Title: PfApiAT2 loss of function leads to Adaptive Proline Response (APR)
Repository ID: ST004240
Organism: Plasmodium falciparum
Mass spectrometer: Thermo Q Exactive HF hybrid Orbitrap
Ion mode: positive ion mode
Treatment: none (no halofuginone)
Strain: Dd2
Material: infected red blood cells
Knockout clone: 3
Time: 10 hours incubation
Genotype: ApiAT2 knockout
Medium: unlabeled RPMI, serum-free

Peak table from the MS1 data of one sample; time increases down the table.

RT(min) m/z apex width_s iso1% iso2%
2.47 424.363 2.9e5 10 27 -
2.48 186.149 4.9e5 7 - -
2.49 212.092 4.4e5 16 - -
2.49 198.149 4.0e5 6 17 -
2.50 666.131 4.9e5 8 - -
2.52 158.027 3.2e6 2 - -
2.52 102.091 4.0e5 10 - -
2.52 668.149 3.1e5 9 - -
2.52 653.157 8.4e5 9 - -
2.53 674.134 5.8e5 9 - -
2.53 670.182 3.0e6 10 - -
2.53 618.181 1.7e6 10 16 -
2.53 654.149 7.6e5 10 40 11
2.54 158.027 3.4e6 4 - -
2.55 155.106 6.5e5 16 - -
2.56 671.176 2.4e6 9 - -
2.56 74.352 3.0e5 9 - -
2.56 652.153 2.4e6 10 - -
2.56 697.210 2.0e6 11 - -
2.56 705.136 2.8e5 14 38 -
2.57 172.133 1.3e6 13 11 -
2.57 614.180 1.3e6 10 37 -
2.57 672.179 1.0e6 10 - -
2.57 699.207 7.0e5 11 40 -
2.57 667.184 5.0e5 9 - -
2.57 675.136 3.0e5 9 - -
2.60 158.027 3.4e6 2 - -
2.61 190.086 3.3e5 9 - -
2.61 650.135 6.3e5 15 - -
2.62 158.027 3.3e6 2 - -
2.63 686.113 2.9e5 15 35 -
2.65 102.128 7.8e5 16 - -
2.65 361.139 7.4e5 20 - -
2.65 217.199 3.8e5 10 - -
2.65 570.170 3.1e5 7 39 -
2.65 703.139 3.9e5 15 - -
2.67 181.159 2.7e5 10 - -
2.67 273.167 2.7e5 13 - -
2.67 158.027 3.4e6 2 - -
2.67 216.195 2.9e6 10 - -
